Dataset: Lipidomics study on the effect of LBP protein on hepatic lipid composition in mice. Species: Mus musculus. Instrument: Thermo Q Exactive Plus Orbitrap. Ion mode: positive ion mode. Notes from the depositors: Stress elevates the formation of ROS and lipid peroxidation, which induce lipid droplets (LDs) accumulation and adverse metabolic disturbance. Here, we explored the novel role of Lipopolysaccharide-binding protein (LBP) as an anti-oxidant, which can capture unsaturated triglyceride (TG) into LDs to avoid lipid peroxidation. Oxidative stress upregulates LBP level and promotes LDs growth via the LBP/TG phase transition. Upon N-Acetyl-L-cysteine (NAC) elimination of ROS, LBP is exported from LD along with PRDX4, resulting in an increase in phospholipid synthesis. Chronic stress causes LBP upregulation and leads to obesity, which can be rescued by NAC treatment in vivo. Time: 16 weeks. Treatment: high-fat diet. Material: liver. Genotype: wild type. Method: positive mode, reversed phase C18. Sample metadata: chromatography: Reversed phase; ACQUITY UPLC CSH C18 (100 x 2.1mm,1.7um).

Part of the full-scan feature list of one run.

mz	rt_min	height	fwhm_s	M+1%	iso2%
201.1132	19.75	8.7e4	11	-	-
600.5229	19.75	8.6e4	7	-	-
263.1653	19.75	7.8e4	9	-	-
378.9794	19.75	7.7e4	16	-	-
458.3499	19.75	6.8e4	8	-	-
230.1028	19.77	1.2e5	84	-	-
233.1911	19.77	1.0e5	40	-	-
436.3442	19.77	9.1e4	97	-	-
983.8739	19.77	7.7e4	13	-	-
1695.5402	19.79	1.2e5	16	-	-
294.2159	19.79	1.0e5	21	-	-
926.7518	19.79	8.3e4	7	-	-
220.0403	19.81	9.8e4	27	-	-
1749.5943	19.81	9.7e4	21	-	-
246.2438	19.81	9.3e4	52	-	-
361.2235	19.81	7.6e4	11	-	-
358.2602	19.81	7.4e4	23	-	-
478.3912	19.84	3.6e5	76	-	-
366.1998	19.84	3.4e5	40	-	-
570.4601	19.84	2.9e5	78	-	-
512.4182	19.84	2.5e5	164	-	-
237.0840	19.84	2.1e5	9	-	-
852.7269	19.84	1.6e5	16	-	-
600.4718	19.84	1.4e5	39	-	-
953.9250	19.84	1.4e5	24	-	-
239.1500	19.84	1.3e5	129	-	-
898.7907	19.84	1.3e5	47	-	-
456.3932	19.84	1.2e5	24	-	-
844.7477	19.84	1.1e5	17	-	-
381.2186	19.84	9.1e4	9	-	-
257.2124	19.84	9.1e4	13	-	-
227.2073	19.84	8.9e4	21	-	-
979.9507	19.84	8.7e4	24	-	-
901.8095	19.84	8.5e4	33	-	-
207.1026	19.84	7.9e4	17	-	-
569.9082	19.84	7.7e4	40	-	-
587.4735	19.86	2.1e5	149	-	-
354.3381	19.86	1.1e5	74	-	-
1636.4678	19.86	1.0e5	52	-	-
272.2596	19.86	9.9e4	52	-	-
327.0794	19.86	9.8e4	37	-	-
702.5401	19.86	8.3e4	23	-	-
606.5571	19.86	8.2e4	43	-	-
212.7003	19.86	7.3e4	11	-	-
212.9505	19.86	7.2e4	27	-	-
876.7364	19.86	6.9e4	8	-	-
871.7748	19.88	1.7e5	72	-	-
251.1652	19.88	1.2e5	63	-	-
941.7340	19.88	1.1e5	103	-	-
794.7274	19.88	9.8e4	20	-	-
600.5230	19.88	9.3e4	5	-	-
343.2494	19.88	9.3e4	13	-	-
467.3755	19.91	9.8e4	33	-	-
610.5435	19.91	9.8e4	16	-	-
256.2364	19.91	9.8e4	35	-	-
869.7607	19.91	9.3e4	9	-	-
223.2066	19.93	8.5e4	16	-	-
688.2049	19.93	7.1e4	19	-	-
979.6254	19.93	6.6e4	24	-	-
285.1709	19.93	6.5e4	12	-	-
272.2313	19.95	8.6e4	45	-	-
1637.4705	19.95	8.6e4	33	-	-
233.2274	19.95	8.2e4	36	-	-
312.2265	19.95	7.4e4	28	-	-
853.7314	19.97	3.2e5	165	45	-
504.3919	19.97	1.3e5	59	-	-
799.7527	19.97	9.1e4	13	-	-
223.0976	19.97	8.7e4	21	-	-
532.3874	19.97	7.5e4	23	-	-
311.1275	19.99	2.5e5	164	-	-
832.7393	19.99	1.9e5	156	-	-
844.7478	19.99	1.1e5	25	-	-
718.5231	19.99	1.0e5	21	-	-
220.0403	19.99	9.1e4	13	-	-
485.3622	19.99	7.5e4	8	-	-
888.6904	19.99	7.4e4	9	-	-
373.2968	19.99	7.3e4	27	-	-
290.2703	20.02	9.6e4	35	-	-
381.3001	20.02	9.2e4	29	-	-
330.3018	20.02	9.0e4	46	-	-
1659.5398	20.02	8.6e4	16	89	-
356.3538	20.02	7.8e4	12	-	-
883.7238	20.02	7.3e4	15	-	-
801.6978	20.04	4.4e5	165	-	-
415.2135	20.04	1.0e5	48	-	-
374.3283	20.04	9.9e4	8	-	-
371.1030	20.04	9.9e4	17	-	-
275.2787	20.04	9.5e4	28	-	-
385.2958	20.04	8.5e4	33	-	-
237.1496	20.04	8.4e4	25	-	-
926.7527	20.04	7.9e4	12	-	-
831.7360	20.06	7.4e5	168	-	-
915.7172	20.06	1.9e5	160	-	-
914.7076	20.06	1.1e5	61	-	-
374.2916	20.06	1.1e5	39	-	-
427.3803	20.06	1.0e5	49	-	-
331.0037	20.06	9.6e4	36	-	-
257.2680	20.06	9.0e4	7	-	-
307.2279	20.06	8.0e4	20	-	-
369.2651	20.06	7.8e4	9	-	-
